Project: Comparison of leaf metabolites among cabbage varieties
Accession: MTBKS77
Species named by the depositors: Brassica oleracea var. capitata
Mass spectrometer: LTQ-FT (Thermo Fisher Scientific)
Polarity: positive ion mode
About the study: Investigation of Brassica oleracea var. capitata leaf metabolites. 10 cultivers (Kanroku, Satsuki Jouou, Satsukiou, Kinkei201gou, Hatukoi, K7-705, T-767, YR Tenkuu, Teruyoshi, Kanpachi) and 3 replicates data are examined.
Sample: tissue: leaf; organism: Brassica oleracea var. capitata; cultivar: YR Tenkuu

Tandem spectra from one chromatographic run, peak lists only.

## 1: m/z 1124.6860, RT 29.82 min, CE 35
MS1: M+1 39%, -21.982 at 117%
Product m/z | int
994.638 | 0.04
995.608 | 0.07
1038.671 | 0.03
1065.622 | 0.58
1066.630 | 1.00
1096.623 | 0.04
1105.821 | 0.16
1106.693 | 0.23

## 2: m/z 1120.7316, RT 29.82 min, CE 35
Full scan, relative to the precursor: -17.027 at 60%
Product m/z | int
383.351 | 0.19
406.336 | 0.17
561.410 | 0.21
646.143 | 0.13
758.188 | 0.13
836.437 | 0.24
877.746 | 0.29
878.462 | 0.15
879.837 | 0.36
889.832 | 0.40
940.103 | 0.14
948.954 | 0.14
990.148 | 1.00
1007.543 | 0.27
1010.750 | 0.23
1062.773 | 0.13
1077.562 | 0.38
1093.588 | 0.50

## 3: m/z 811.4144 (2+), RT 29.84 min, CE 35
Product m/z | int
665.727 | 0.04
666.528 | 0.16
680.189 | 0.59
680.976 | 0.15
723.003 | 0.17
727.739 | 0.05
736.686 | 1.00
737.481 | 0.26
788.415 | 0.28
793.193 | 0.05
793.854 | 0.07
995.378 | 0.04
1065.602 | 0.06
1066.542 | 0.07
1164.585 | 0.16
1165.583 | 0.18
1221.495 | 0.04
1222.552 | 0.09

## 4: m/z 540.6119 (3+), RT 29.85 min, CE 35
Product m/z | int
308.400 | 0.37
310.066 | 0.50
355.474 | 0.33
362.330 | 0.47
404.179 | 0.36
429.361 | 0.53
441.384 | 0.43
442.267 | 0.37
470.877 | 1.00
480.390 | 0.29
483.021 | 0.50
496.468 | 0.49
497.574 | 0.78
522.438 | 0.94
524.833 | 0.30
532.125 | 0.35
736.430 | 0.80
791.681 | 0.59

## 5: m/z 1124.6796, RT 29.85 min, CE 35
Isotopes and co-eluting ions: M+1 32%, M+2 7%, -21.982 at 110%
Product m/z | int
994.572 | 0.07
995.602 | 0.07
1038.635 | 0.04
1065.696 | 0.79
1066.648 | 1.00
1096.743 | 0.04
1105.712 | 0.17
1106.701 | 0.26

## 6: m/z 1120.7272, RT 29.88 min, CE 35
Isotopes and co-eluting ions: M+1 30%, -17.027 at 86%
Product m/z | int
570.653 | 0.35
765.581 | 0.74
810.669 | 0.21
814.414 | 0.46
857.754 | 0.26
878.089 | 0.64
890.068 | 0.21
973.797 | 0.24
990.104 | 1.00
994.644 | 0.45
1007.160 | 0.26
1008.070 | 0.63
1010.667 | 0.61
1077.099 | 0.29
1077.932 | 0.28
1090.492 | 0.21
1093.654 | 0.22
1096.474 | 0.42

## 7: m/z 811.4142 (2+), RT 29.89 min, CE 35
Product m/z | int
666.131 | 0.14
680.073 | 0.66
680.866 | 0.09
722.671 | 0.16
727.817 | 0.08
736.320 | 0.70
737.012 | 1.00
788.109 | 0.26
788.937 | 0.08
793.239 | 0.10
794.176 | 0.07
801.603 | 0.07
994.509 | 0.06
1065.549 | 0.11
1066.478 | 0.06
1164.547 | 0.22
1165.596 | 0.17
1221.638 | 0.10

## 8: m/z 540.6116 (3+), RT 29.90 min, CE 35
Product m/z | int
239.217 | 0.35
253.387 | 0.38
260.700 | 0.32
277.226 | 0.36
336.146 | 0.29
369.284 | 0.32
377.127 | 0.50
394.303 | 0.34
439.569 | 0.80
440.439 | 0.43
442.216 | 0.32
472.137 | 0.34
497.872 | 0.60
504.696 | 0.39
512.596 | 1.00
523.004 | 0.67
626.430 | 0.73
736.255 | 0.50

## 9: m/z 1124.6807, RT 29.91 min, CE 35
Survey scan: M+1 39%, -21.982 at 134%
Product m/z | int
994.578 | 0.05
995.699 | 0.08
1038.635 | 0.04
1065.660 | 0.52
1066.627 | 1.00
1096.667 | 0.04
1105.671 | 0.13
1106.605 | 0.24

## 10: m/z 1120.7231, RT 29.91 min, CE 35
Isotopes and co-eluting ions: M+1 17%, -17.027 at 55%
Product m/z | int
543.130 | 0.21
666.824 | 0.22
671.206 | 0.17
722.338 | 0.27
739.811 | 0.22
746.143 | 0.25
777.945 | 0.17
863.377 | 0.19
879.522 | 0.22
958.443 | 0.51
964.930 | 0.61
989.922 | 0.76
994.716 | 0.58
1007.935 | 0.20
1010.503 | 0.22
1062.862 | 0.49
1093.613 | 1.00
1103.565 | 0.37

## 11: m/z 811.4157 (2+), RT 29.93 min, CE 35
Product m/z | int
665.889 | 0.06
666.563 | 0.09
680.131 | 0.44
681.030 | 0.10
722.463 | 0.05
723.101 | 0.08
728.168 | 0.05
736.663 | 1.00
737.523 | 0.16
787.803 | 0.07
788.530 | 0.15
793.159 | 0.06
1065.470 | 0.06
1066.528 | 0.05
1164.568 | 0.14
1165.585 | 0.09
1221.582 | 0.05
1222.610 | 0.06

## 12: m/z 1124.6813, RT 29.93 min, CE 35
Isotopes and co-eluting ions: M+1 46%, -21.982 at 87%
Product m/z | int
994.571 | 0.06
995.596 | 0.07
1038.678 | 0.04
1065.614 | 0.74
1066.619 | 1.00
1105.755 | 0.20
1106.702 | 0.23

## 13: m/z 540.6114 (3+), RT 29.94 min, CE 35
Product m/z | int
249.337 | 0.22
259.234 | 0.20
281.539 | 0.35
377.612 | 0.15
379.138 | 0.16
386.156 | 0.27
414.136 | 0.25
441.106 | 0.29
449.150 | 0.19
466.506 | 0.22
468.285 | 0.27
472.289 | 0.25
495.539 | 1.00
510.224 | 0.52
527.522 | 0.52
563.736 | 0.41
680.514 | 0.22
736.607 | 0.40

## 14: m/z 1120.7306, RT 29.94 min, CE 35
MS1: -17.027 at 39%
Product m/z | int
554.986 | 0.24
651.549 | 0.23
678.075 | 0.36
863.118 | 0.49
877.991 | 0.23
890.094 | 0.80
912.746 | 0.21
948.627 | 0.39
964.694 | 0.36
989.954 | 1.00
994.654 | 0.87
1007.557 | 0.41
1025.499 | 0.39
1035.222 | 0.38
1062.461 | 0.24
1084.784 | 0.25
1093.595 | 0.95
1100.308 | 0.48

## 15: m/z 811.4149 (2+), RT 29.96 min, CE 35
Product m/z | int
666.120 | 0.12
680.111 | 0.46
680.996 | 0.10
722.659 | 0.14
727.679 | 0.05
736.682 | 1.00
737.519 | 0.16
788.147 | 0.16
789.013 | 0.05
793.237 | 0.06
794.006 | 0.05
801.706 | 0.08
1065.527 | 0.07
1066.503 | 0.05
1164.559 | 0.16
1165.552 | 0.10
1221.580 | 0.06
1222.665 | 0.05

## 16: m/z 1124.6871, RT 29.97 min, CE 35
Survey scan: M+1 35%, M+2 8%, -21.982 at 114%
Product m/z | int
994.646 | 0.06
995.654 | 0.07
1038.657 | 0.03
1065.621 | 0.66
1066.626 | 1.00
1105.650 | 0.15
1106.611 | 0.24

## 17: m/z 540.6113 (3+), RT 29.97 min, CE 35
Product m/z | int
294.175 | 0.31
329.418 | 0.29
331.119 | 0.31
365.444 | 0.46
428.293 | 0.24
449.449 | 0.22
476.760 | 0.29
485.480 | 0.17
497.610 | 0.16
502.874 | 1.00
506.571 | 0.31
510.911 | 0.27
520.922 | 0.40
523.244 | 0.72
524.752 | 0.18
540.619 | 0.16
624.365 | 0.72
736.339 | 0.85

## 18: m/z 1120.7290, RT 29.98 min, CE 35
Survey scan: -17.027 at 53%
Product m/z | int
577.405 | 0.12
734.067 | 0.17
781.358 | 0.17
801.508 | 0.16
878.300 | 0.14
879.623 | 0.20
887.948 | 0.22
889.748 | 0.31
898.257 | 0.20
911.856 | 0.12
919.007 | 0.19
990.084 | 1.00
1007.864 | 0.47
1010.137 | 0.30
1046.756 | 0.25
1062.402 | 0.20
1093.749 | 0.65
1100.304 | 0.78

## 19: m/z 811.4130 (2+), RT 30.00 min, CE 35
Product m/z | int
666.137 | 0.14
679.827 | 0.22
680.557 | 0.35
722.363 | 0.06
723.192 | 0.11
727.968 | 0.06
736.626 | 1.00
737.488 | 0.21
788.208 | 0.17
793.139 | 0.07
794.059 | 0.06
801.902 | 0.07
1065.470 | 0.08
1066.526 | 0.06
1164.592 | 0.17
1165.606 | 0.11
1221.541 | 0.06
1222.566 | 0.07

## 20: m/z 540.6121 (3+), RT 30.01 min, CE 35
Product m/z | int
230.076 | 0.10
295.255 | 0.38
300.240 | 0.42
307.338 | 0.38
310.044 | 0.19
374.891 | 0.28
378.422 | 0.31
379.479 | 0.31
398.245 | 0.28
439.361 | 0.43
482.461 | 0.56
509.737 | 0.53
523.370 | 0.96
555.078 | 0.57
627.591 | 0.57
679.763 | 0.59
709.578 | 0.17
736.407 | 1.00

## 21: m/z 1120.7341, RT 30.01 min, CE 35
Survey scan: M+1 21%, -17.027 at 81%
Product m/z | int
482.895 | 0.14
492.266 | 0.15
654.097 | 0.12
681.341 | 0.11
765.876 | 0.10
798.816 | 0.09
860.690 | 0.09
876.386 | 0.11
879.852 | 0.16
889.458 | 0.11
890.286 | 0.27
964.780 | 0.33
990.138 | 1.00
995.013 | 0.09
997.152 | 0.25
1010.537 | 0.18
1093.827 | 0.45
1102.838 | 0.22

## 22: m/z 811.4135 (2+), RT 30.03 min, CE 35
Product m/z | int
666.183 | 0.11
666.957 | 0.05
679.791 | 0.18
680.513 | 0.46
681.462 | 0.05
722.803 | 0.15
736.677 | 1.00
737.462 | 0.22
788.151 | 0.15
789.001 | 0.05
793.757 | 0.15
1065.486 | 0.07
1066.500 | 0.07
1164.565 | 0.13
1165.604 | 0.15
1166.524 | 0.05
1221.561 | 0.05
1222.553 | 0.08

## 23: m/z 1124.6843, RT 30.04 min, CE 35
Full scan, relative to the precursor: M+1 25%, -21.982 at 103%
Product m/z | int
994.570 | 0.06
995.572 | 0.07
1037.734 | 0.03
1038.687 | 0.04
1065.673 | 1.00
1066.657 | 0.94
1095.590 | 0.03
1096.583 | 0.03
1105.718 | 0.23
1106.712 | 0.24

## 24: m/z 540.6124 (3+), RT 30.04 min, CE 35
Product m/z | int
247.131 | 0.48
310.245 | 0.53
327.533 | 0.16
379.255 | 0.75
409.260 | 0.47
412.485 | 0.21
438.460 | 0.25
439.900 | 0.45
455.816 | 0.17
462.334 | 0.29
480.270 | 0.56
480.973 | 0.29
493.936 | 0.16
496.689 | 0.66
504.308 | 0.32
523.181 | 0.23
525.471 | 1.00
736.490 | 0.87

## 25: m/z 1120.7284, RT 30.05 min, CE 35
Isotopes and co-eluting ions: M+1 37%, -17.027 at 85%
Product m/z | int
459.266 | 0.15
543.099 | 0.17
566.248 | 0.14
600.730 | 0.14
604.312 | 0.18
608.711 | 0.18
779.368 | 0.17
781.873 | 0.21
815.075 | 0.32
879.427 | 0.43
990.030 | 0.72
992.472 | 0.15
994.595 | 0.21
1004.686 | 0.33
1007.796 | 0.16
1077.702 | 0.25
1093.480 | 1.00
1094.214 | 0.73

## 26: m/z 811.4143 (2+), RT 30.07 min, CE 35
Product m/z | int
666.281 | 0.13
680.144 | 0.45
680.999 | 0.14
722.834 | 0.14
728.422 | 0.04
736.737 | 1.00
737.547 | 0.23
788.220 | 0.13
788.984 | 0.08
793.656 | 0.13
801.948 | 0.04
1065.517 | 0.05
1066.580 | 0.06
1164.651 | 0.11
1165.583 | 0.15
1166.619 | 0.05
1221.596 | 0.06
1222.585 | 0.07

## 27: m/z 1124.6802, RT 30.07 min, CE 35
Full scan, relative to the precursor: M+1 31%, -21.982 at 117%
Product m/z | int
994.544 | 0.05
995.707 | 0.07
1037.730 | 0.03
1038.586 | 0.04
1065.701 | 0.76
1066.657 | 1.00
1105.670 | 0.19
1106.669 | 0.23

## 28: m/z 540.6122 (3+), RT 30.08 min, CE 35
Product m/z | int
390.246 | 0.21
398.320 | 0.17
447.162 | 0.11
466.476 | 0.30
478.146 | 0.15
482.415 | 0.66
491.239 | 0.56
496.248 | 0.14
497.944 | 0.49
509.270 | 0.36
509.954 | 0.52
510.690 | 0.42
512.423 | 0.60
523.158 | 0.69
736.338 | 1.00
737.008 | 0.91
808.521 | 0.28
1178.554 | 0.31

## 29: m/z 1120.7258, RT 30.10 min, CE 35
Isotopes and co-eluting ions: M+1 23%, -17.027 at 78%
Product m/z | int
654.552 | 0.58
657.881 | 0.30
836.201 | 0.37
877.882 | 0.38
878.508 | 0.32
885.974 | 0.44
897.938 | 0.47
964.617 | 0.97
987.669 | 0.34
988.423 | 0.30
990.059 | 1.00
1007.660 | 0.68
1010.876 | 0.50
1041.547 | 0.33
1062.599 | 0.31
1077.686 | 0.27
1093.227 | 0.51
1093.883 | 0.35

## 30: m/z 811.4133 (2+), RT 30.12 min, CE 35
Product m/z | int
666.090 | 0.20
680.064 | 0.64
680.879 | 0.09
722.602 | 0.18
727.980 | 0.09
736.297 | 0.80
737.065 | 1.00
788.109 | 0.29
788.885 | 0.06
793.838 | 0.16
801.793 | 0.10
1065.489 | 0.11
1066.525 | 0.06
1164.549 | 0.21
1165.578 | 0.16
1166.508 | 0.05
1221.641 | 0.08
1222.590 | 0.06

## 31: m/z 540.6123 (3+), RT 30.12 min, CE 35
Product m/z | int
281.171 | 0.20
293.216 | 0.15
303.357 | 0.19
327.267 | 0.40
363.461 | 0.39
377.242 | 0.18
379.000 | 0.18
383.487 | 0.20
479.008 | 0.17
491.184 | 0.99
497.466 | 0.25
498.129 | 0.15
504.400 | 0.33
522.584 | 0.15
525.392 | 1.00
679.667 | 0.55
736.462 | 0.84
1148.547 | 0.16

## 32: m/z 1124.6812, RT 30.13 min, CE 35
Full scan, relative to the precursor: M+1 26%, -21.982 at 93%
Product m/z | int
994.557 | 0.07
995.599 | 0.08
1038.751 | 0.05
1065.764 | 0.95
1066.689 | 1.00
1095.543 | 0.04
1096.649 | 0.04
1105.789 | 0.24
1106.676 | 0.24

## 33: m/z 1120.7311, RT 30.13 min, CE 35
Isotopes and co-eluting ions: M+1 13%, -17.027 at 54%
Product m/z | int
570.506 | 0.51
595.493 | 0.30
652.203 | 0.31
765.770 | 0.25
811.176 | 0.30
878.088 | 0.75
879.374 | 0.89
881.727 | 0.39
910.108 | 0.39
930.706 | 0.32
964.573 | 0.44
990.053 | 0.99
994.814 | 0.33
1007.809 | 1.00
1010.861 | 0.25
1077.861 | 0.49
1092.600 | 0.34
1093.305 | 0.66

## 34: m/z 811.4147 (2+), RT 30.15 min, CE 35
Product m/z | int
666.185 | 0.14
679.780 | 0.22
680.557 | 0.39
723.063 | 0.09
727.696 | 0.04
736.614 | 1.00
737.429 | 0.19
788.119 | 0.19
788.914 | 0.05
793.187 | 0.08
794.132 | 0.08
801.765 | 0.05
1065.556 | 0.06
1066.636 | 0.05
1164.552 | 0.16
1165.555 | 0.12
1221.590 | 0.06
1222.598 | 0.05

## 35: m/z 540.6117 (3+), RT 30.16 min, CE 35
Product m/z | int
209.094 | 0.40
257.173 | 0.30
270.044 | 0.50
295.435 | 0.26
339.497 | 0.25
362.241 | 0.22
377.861 | 0.35
392.259 | 0.52
434.466 | 0.31
448.465 | 0.27
476.360 | 0.26
482.534 | 0.30
498.044 | 1.00
504.574 | 0.68
513.449 | 0.31
523.357 | 0.19
524.397 | 0.22
582.760 | 0.19

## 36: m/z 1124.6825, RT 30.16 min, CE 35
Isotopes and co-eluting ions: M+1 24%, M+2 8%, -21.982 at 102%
Product m/z | int
994.609 | 0.06
995.684 | 0.06
1037.645 | 0.04
1038.687 | 0.04
1065.656 | 1.00
1066.635 | 0.97
1095.633 | 0.04
1096.754 | 0.04
1105.643 | 0.23
1106.617 | 0.23

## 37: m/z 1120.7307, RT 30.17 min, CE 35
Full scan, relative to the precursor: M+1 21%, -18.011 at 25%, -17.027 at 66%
Product m/z | int
670.855 | 0.11
716.520 | 0.13
740.697 | 0.12
742.550 | 0.11
766.078 | 0.12
777.755 | 0.25
880.276 | 0.12
889.878 | 0.20
912.446 | 0.37
934.612 | 0.17
989.857 | 0.49
1007.770 | 0.38
1010.604 | 0.15
1021.591 | 0.23
1034.908 | 0.23
1069.854 | 0.12
1077.781 | 0.11
1093.656 | 1.00

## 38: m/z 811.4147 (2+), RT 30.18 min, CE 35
Product m/z | int
666.531 | 0.10
680.161 | 0.48
681.005 | 0.13
722.694 | 0.15
727.996 | 0.06
736.653 | 1.00
737.481 | 0.22
788.191 | 0.20
793.271 | 0.06
801.776 | 0.06
1065.476 | 0.06
1066.430 | 0.05
1164.584 | 0.13
1165.553 | 0.13
1166.585 | 0.05
1221.545 | 0.05
1222.616 | 0.06
1223.599 | 0.05

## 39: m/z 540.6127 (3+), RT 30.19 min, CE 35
Product m/z | int
235.450 | 0.12
271.311 | 0.11
349.759 | 0.07
382.087 | 0.06
399.289 | 0.19
400.336 | 0.26
409.096 | 0.05
436.126 | 0.11
441.272 | 0.17
455.835 | 0.09
461.051 | 0.20
466.213 | 0.09
472.800 | 0.12
477.679 | 0.20
497.706 | 0.17
498.477 | 0.07
522.290 | 1.00
737.051 | 0.12

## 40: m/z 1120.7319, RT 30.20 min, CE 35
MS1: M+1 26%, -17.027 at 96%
Product m/z | int
461.334 | 0.09
514.003 | 0.09
555.123 | 0.15
653.706 | 0.15
666.167 | 0.10
778.684 | 0.13
838.619 | 0.40
877.873 | 0.10
878.809 | 0.09
912.648 | 0.19
950.260 | 0.14
990.072 | 0.44
994.627 | 0.24
1007.439 | 0.50
1025.376 | 0.21
1035.231 | 0.12
1077.582 | 0.18
1093.600 | 1.00

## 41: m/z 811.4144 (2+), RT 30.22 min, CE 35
Product m/z | int
665.783 | 0.07
666.503 | 0.12
680.226 | 0.43
680.996 | 0.13
722.755 | 0.10
728.147 | 0.06
736.693 | 1.00
737.386 | 0.23
788.239 | 0.18
789.148 | 0.05
794.184 | 0.06
1065.548 | 0.05
1066.562 | 0.06
1164.585 | 0.15
1165.590 | 0.12
1166.595 | 0.05
1221.761 | 0.06
1222.671 | 0.06

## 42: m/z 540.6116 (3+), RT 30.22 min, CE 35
Product m/z | int
366.235 | 0.33
391.083 | 0.39
407.133 | 0.40
449.059 | 0.29
460.343 | 0.33
465.119 | 0.36
465.908 | 0.38
471.687 | 0.40
479.415 | 0.37
497.943 | 0.91
508.813 | 0.41
515.138 | 0.33
522.262 | 0.42
523.091 | 0.34
523.966 | 0.39
736.439 | 1.00
879.821 | 0.38
936.536 | 0.47

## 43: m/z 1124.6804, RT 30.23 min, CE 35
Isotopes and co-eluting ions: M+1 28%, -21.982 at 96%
Product m/z | int
994.554 | 0.07
995.619 | 0.08
1037.730 | 0.03
1038.672 | 0.04
1065.686 | 0.91
1066.656 | 1.00
1095.680 | 0.03
1096.698 | 0.04
1105.669 | 0.21
1106.665 | 0.25

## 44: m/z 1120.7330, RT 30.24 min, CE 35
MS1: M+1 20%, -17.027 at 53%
Product m/z | int
610.386 | 0.34
634.134 | 0.17
652.474 | 0.12
666.104 | 0.44
738.565 | 0.35
750.287 | 0.40
777.953 | 0.36
836.316 | 0.16
878.757 | 0.46
890.078 | 0.28
990.115 | 0.69
994.549 | 0.29
1007.836 | 1.00
1010.492 | 0.31
1049.330 | 0.12
1063.678 | 0.31
1093.792 | 0.55
1102.154 | 0.13

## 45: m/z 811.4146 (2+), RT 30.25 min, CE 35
Product m/z | int
666.077 | 0.11
679.843 | 0.25
680.474 | 0.28
722.667 | 0.11
727.611 | 0.04
736.618 | 1.00
737.484 | 0.21
787.882 | 0.09
788.578 | 0.12
793.301 | 0.07
793.974 | 0.04
802.116 | 0.05
1065.478 | 0.07
1066.463 | 0.05
1164.561 | 0.16
1165.562 | 0.11
1221.585 | 0.07
1222.591 | 0.06

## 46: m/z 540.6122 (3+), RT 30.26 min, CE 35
Product m/z | int
209.174 | 0.58
232.146 | 0.21
244.026 | 1.00
275.184 | 0.43
279.179 | 0.41
283.184 | 0.22
327.030 | 0.54
441.000 | 0.39
447.175 | 0.35
459.492 | 0.43
464.438 | 0.29
465.424 | 0.27
472.283 | 0.52
494.012 | 0.30
510.188 | 0.72
523.038 | 0.68
609.252 | 0.24
808.223 | 0.55

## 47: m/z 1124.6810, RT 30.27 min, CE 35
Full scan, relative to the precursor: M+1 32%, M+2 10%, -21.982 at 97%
Product m/z | int
994.535 | 0.07
995.618 | 0.07
1037.686 | 0.03
1038.659 | 0.03
1065.720 | 1.00
1066.646 | 0.92
1095.690 | 0.03
1096.718 | 0.04
1105.703 | 0.21
1106.694 | 0.25

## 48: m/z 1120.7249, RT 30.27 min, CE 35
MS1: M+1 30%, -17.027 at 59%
Product m/z | int
545.431 | 0.20
645.152 | 0.21
666.398 | 0.15
765.934 | 0.18
767.226 | 0.27
797.629 | 0.16
863.635 | 0.25
878.086 | 0.59
879.176 | 0.31
889.943 | 0.27
958.179 | 0.31
990.138 | 0.89
994.573 | 0.26
1007.729 | 0.52
1010.499 | 1.00
1017.058 | 0.16
1060.837 | 0.16
1093.607 | 0.70

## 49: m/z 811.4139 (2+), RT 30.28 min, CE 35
Product m/z | int
665.750 | 0.06
666.463 | 0.08
680.096 | 0.44
681.005 | 0.08
722.700 | 0.10
727.746 | 0.04
736.606 | 1.00
737.518 | 0.12
788.137 | 0.14
788.975 | 0.08
793.340 | 0.04
794.097 | 0.04
802.158 | 0.04
1065.475 | 0.06
1066.528 | 0.05
1164.566 | 0.14
1165.616 | 0.08
1221.638 | 0.06

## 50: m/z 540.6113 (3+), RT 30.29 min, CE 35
Product m/z | int
266.499 | 0.26
269.417 | 0.20
295.407 | 0.10
314.262 | 0.15
340.427 | 0.45
379.194 | 0.25
381.248 | 0.32
383.296 | 0.24
395.222 | 0.26
413.366 | 0.19
450.357 | 0.15
491.412 | 0.44
503.980 | 0.22
512.417 | 0.81
522.970 | 0.52
527.252 | 0.83
680.057 | 0.29
736.550 | 1.00

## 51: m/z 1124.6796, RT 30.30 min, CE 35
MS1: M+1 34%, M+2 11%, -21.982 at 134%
Product m/z | int
863.536 | 0.03
994.562 | 0.07
995.592 | 0.07
1037.669 | 0.05
1038.734 | 0.04
1065.684 | 0.96
1066.666 | 1.00
1096.693 | 0.04
1105.699 | 0.21
1106.708 | 0.26

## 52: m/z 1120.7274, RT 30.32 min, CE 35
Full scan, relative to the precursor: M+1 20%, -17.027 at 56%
Product m/z | int
506.747 | 0.18
625.968 | 0.19
638.429 | 0.22
654.572 | 0.24
660.580 | 0.20
684.643 | 0.20
785.708 | 0.27
890.039 | 0.33
891.770 | 0.21
897.524 | 0.19
964.971 | 0.37
990.003 | 0.98
1007.649 | 1.00
1010.511 | 0.88
1048.455 | 0.18
1056.404 | 0.23
1077.756 | 0.40
1093.683 | 0.86

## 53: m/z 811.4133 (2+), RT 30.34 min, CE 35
Product m/z | int
666.491 | 0.13
680.135 | 0.64
680.954 | 0.09
722.766 | 0.18
728.126 | 0.08
736.363 | 0.48
737.014 | 1.00
787.923 | 0.09
788.533 | 0.20
793.161 | 0.06
794.094 | 0.06
1065.469 | 0.07
1066.544 | 0.06
1164.555 | 0.18
1165.588 | 0.13
1166.559 | 0.06
1221.596 | 0.09
1222.592 | 0.09

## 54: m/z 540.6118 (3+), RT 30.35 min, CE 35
Product m/z | int
210.980 | 0.22
267.313 | 0.28
331.980 | 0.12
343.385 | 0.29
355.298 | 0.34
413.694 | 0.84
433.622 | 0.22
452.362 | 0.41
459.547 | 0.19
501.080 | 0.69
504.608 | 0.31
522.242 | 0.51
523.291 | 0.98
525.663 | 0.70
526.340 | 0.33
576.372 | 0.25
665.817 | 1.00
812.772 | 0.12

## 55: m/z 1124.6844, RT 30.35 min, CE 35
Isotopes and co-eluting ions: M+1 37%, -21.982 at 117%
Product m/z | int
994.606 | 0.08
995.615 | 0.06
1037.667 | 0.03
1038.685 | 0.03
1065.694 | 1.00
1066.646 | 0.82
1095.651 | 0.03
1096.769 | 0.03
1105.687 | 0.24
1106.640 | 0.21

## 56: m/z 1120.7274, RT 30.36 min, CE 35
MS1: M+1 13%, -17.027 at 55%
Product m/z | int
551.988 | 0.13
554.141 | 0.15
765.709 | 0.09
777.976 | 0.14
835.530 | 0.11
878.034 | 0.08
879.118 | 0.13
890.003 | 0.18
982.737 | 0.10
989.983 | 1.00
994.862 | 0.16
1002.804 | 0.11
1007.704 | 0.40
1010.666 | 0.09
1062.416 | 0.12
1077.058 | 0.10
1092.837 | 0.16
1093.643 | 0.48

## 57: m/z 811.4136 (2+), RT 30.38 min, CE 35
Product m/z | int
666.123 | 0.11
679.839 | 0.25
680.513 | 0.40
722.399 | 0.06
723.069 | 0.11
727.752 | 0.04
736.614 | 1.00
737.456 | 0.18
788.183 | 0.18
788.939 | 0.05
793.155 | 0.07
801.801 | 0.05
1065.507 | 0.06
1066.511 | 0.06
1164.570 | 0.13
1165.614 | 0.08
1221.643 | 0.06
1222.584 | 0.05

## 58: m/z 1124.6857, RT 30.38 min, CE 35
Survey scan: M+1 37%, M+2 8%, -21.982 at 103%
Product m/z | int
994.556 | 0.07
995.686 | 0.07
1037.627 | 0.04
1038.653 | 0.04
1065.702 | 1.00
1066.658 | 0.90
1095.604 | 0.05
1096.754 | 0.03
1105.708 | 0.25
1106.657 | 0.22

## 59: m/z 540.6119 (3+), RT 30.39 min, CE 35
Product m/z | int
259.124 | 0.07
284.579 | 0.09
297.134 | 0.22
327.387 | 0.87
339.352 | 0.06
378.285 | 0.30
424.169 | 0.18
428.962 | 0.37
439.882 | 0.20
471.883 | 0.50
482.832 | 0.50
499.776 | 0.22
504.124 | 0.50
512.308 | 0.50
522.379 | 1.00
523.507 | 0.20
524.881 | 0.29

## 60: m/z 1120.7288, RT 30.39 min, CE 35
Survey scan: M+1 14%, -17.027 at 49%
Product m/z | int
666.232 | 0.36
682.144 | 0.31
705.889 | 0.22
738.351 | 0.13
810.585 | 0.21
819.549 | 0.36
836.647 | 0.18
857.643 | 0.20
878.147 | 0.25
878.995 | 0.15
889.911 | 0.19
982.349 | 0.13
989.886 | 1.00
1007.781 | 0.67
1010.515 | 0.13
1024.335 | 0.54
1077.417 | 0.26
1093.310 | 0.22

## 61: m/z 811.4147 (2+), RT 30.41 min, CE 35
Product m/z | int
665.746 | 0.09
666.460 | 0.12
680.139 | 0.65
681.060 | 0.16
722.674 | 0.17
728.053 | 0.07
736.296 | 0.67
737.035 | 1.00
737.906 | 0.07
788.171 | 0.23
788.930 | 0.08
793.862 | 0.12
801.704 | 0.08
1065.557 | 0.08
1164.542 | 0.23
1165.587 | 0.17
1221.651 | 0.10
1222.643 | 0.08

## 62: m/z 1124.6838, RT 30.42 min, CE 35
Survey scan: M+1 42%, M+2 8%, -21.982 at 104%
Product m/z | int
994.605 | 0.08
995.611 | 0.05
1037.722 | 0.03
1038.693 | 0.04
1065.636 | 1.00
1066.647 | 0.89
1095.646 | 0.03
1105.653 | 0.23
1106.643 | 0.21

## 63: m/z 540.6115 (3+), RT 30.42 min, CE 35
Product m/z | int
209.188 | 0.16
378.243 | 0.23
391.299 | 0.21
394.135 | 0.12
407.014 | 0.90
408.127 | 0.56
428.267 | 0.22
441.157 | 0.29
449.420 | 0.15
492.969 | 0.12
497.836 | 0.31
503.253 | 0.13
506.177 | 0.14
519.664 | 0.26
522.465 | 1.00
523.439 | 0.25
531.460 | 0.27
736.563 | 0.65

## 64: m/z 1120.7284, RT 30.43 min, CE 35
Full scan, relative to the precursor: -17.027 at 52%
Product m/z | int
670.490 | 0.18
678.252 | 0.20
722.935 | 0.15
765.805 | 0.22
797.362 | 0.15
812.615 | 0.11
836.571 | 0.16
878.737 | 0.13
890.032 | 0.23
899.556 | 0.21
989.813 | 0.21
992.858 | 0.11
994.719 | 0.52
1007.542 | 0.13
1062.303 | 0.15
1075.081 | 0.14
1091.636 | 1.00
1093.621 | 0.58

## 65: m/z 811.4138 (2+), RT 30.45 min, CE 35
Product m/z | int
666.058 | 0.19
680.115 | 0.75
680.881 | 0.11
722.761 | 0.15
736.309 | 0.63
737.037 | 1.00
788.237 | 0.22
789.011 | 0.07
793.697 | 0.13
801.893 | 0.06
994.444 | 0.06
1065.545 | 0.10
1066.467 | 0.07
1164.599 | 0.20
1165.594 | 0.19
1166.556 | 0.06
1221.653 | 0.08
1222.656 | 0.08

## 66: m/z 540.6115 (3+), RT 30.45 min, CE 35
Product m/z | int
216.298 | 0.33
228.156 | 0.27
306.226 | 0.39
310.050 | 0.57
366.395 | 0.44
379.334 | 0.67
383.127 | 0.41
399.894 | 0.39
409.405 | 0.39
459.168 | 0.24
472.195 | 0.42
481.079 | 0.73
483.274 | 0.41
522.081 | 0.22
523.079 | 1.00
526.355 | 0.87
626.263 | 0.23
736.406 | 0.38

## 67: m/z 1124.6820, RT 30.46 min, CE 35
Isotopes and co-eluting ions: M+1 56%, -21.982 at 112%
Product m/z | int
994.563 | 0.05
995.679 | 0.07
1038.600 | 0.05
1065.647 | 0.84
1066.601 | 1.00
1095.694 | 0.03
1105.628 | 0.20
1106.693 | 0.26

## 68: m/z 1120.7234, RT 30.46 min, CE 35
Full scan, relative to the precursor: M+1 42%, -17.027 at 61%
Product m/z | int
531.926 | 0.21
569.151 | 0.18
646.085 | 0.12
651.639 | 0.11
678.084 | 0.29
781.409 | 0.31
802.290 | 0.20
805.564 | 0.15
835.972 | 0.16
908.393 | 0.16
973.279 | 0.17
990.102 | 0.71
994.657 | 0.20
1007.753 | 0.26
1010.388 | 0.44
1077.840 | 0.18
1082.687 | 0.12
1093.741 | 1.00

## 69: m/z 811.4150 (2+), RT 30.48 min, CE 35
Product m/z | int
666.099 | 0.13
666.983 | 0.05
679.750 | 0.19
680.427 | 0.37
722.810 | 0.14
736.689 | 1.00
737.466 | 0.30
787.914 | 0.07
788.580 | 0.19
793.341 | 0.09
794.034 | 0.06
801.778 | 0.06
1065.494 | 0.07
1066.534 | 0.06
1164.598 | 0.14
1165.584 | 0.15
1221.540 | 0.06
1222.586 | 0.06

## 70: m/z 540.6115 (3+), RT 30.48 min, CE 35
Product m/z | int
241.127 | 0.16
279.419 | 0.15
308.348 | 0.17
320.289 | 0.23
327.336 | 0.16
395.471 | 0.33
411.116 | 0.14
421.210 | 0.14
436.526 | 0.75
482.038 | 0.18
498.261 | 0.19
498.880 | 0.18
513.036 | 0.24
519.219 | 0.32
521.844 | 0.32
523.436 | 1.00
736.683 | 0.35
872.626 | 0.20

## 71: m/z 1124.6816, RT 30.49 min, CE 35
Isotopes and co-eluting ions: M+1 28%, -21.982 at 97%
Product m/z | int
994.640 | 0.08
995.714 | 0.06
1037.625 | 0.03
1038.686 | 0.04
1065.693 | 1.00
1066.632 | 0.90
1095.663 | 0.04
1105.642 | 0.24
1106.656 | 0.24

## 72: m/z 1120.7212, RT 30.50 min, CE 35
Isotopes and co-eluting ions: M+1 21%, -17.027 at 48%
Product m/z | int
570.682 | 0.36
654.663 | 0.20
670.528 | 0.19
678.076 | 0.23
777.291 | 0.32
835.262 | 0.17
878.013 | 0.30
878.654 | 0.29
879.684 | 0.26
890.254 | 0.26
896.882 | 0.52
921.419 | 0.18
990.037 | 0.72
994.382 | 0.21
1010.880 | 0.17
1025.666 | 0.27
1093.643 | 1.00
1102.281 | 0.36

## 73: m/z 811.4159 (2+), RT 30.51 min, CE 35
Product m/z | int
666.167 | 0.14
679.796 | 0.27
680.483 | 0.30
722.667 | 0.13
727.790 | 0.05
736.616 | 1.00
737.445 | 0.20
788.152 | 0.16
793.203 | 0.09
794.089 | 0.05
801.765 | 0.06
1065.437 | 0.07
1066.425 | 0.04
1164.581 | 0.14
1165.615 | 0.11
1166.639 | 0.04
1221.634 | 0.06
1222.601 | 0.04

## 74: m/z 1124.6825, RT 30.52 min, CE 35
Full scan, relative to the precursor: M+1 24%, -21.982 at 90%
Product m/z | int
994.630 | 0.07
995.600 | 0.06
1065.624 | 0.77
1066.623 | 1.00
1096.699 | 0.03
1105.667 | 0.19
1106.623 | 0.26
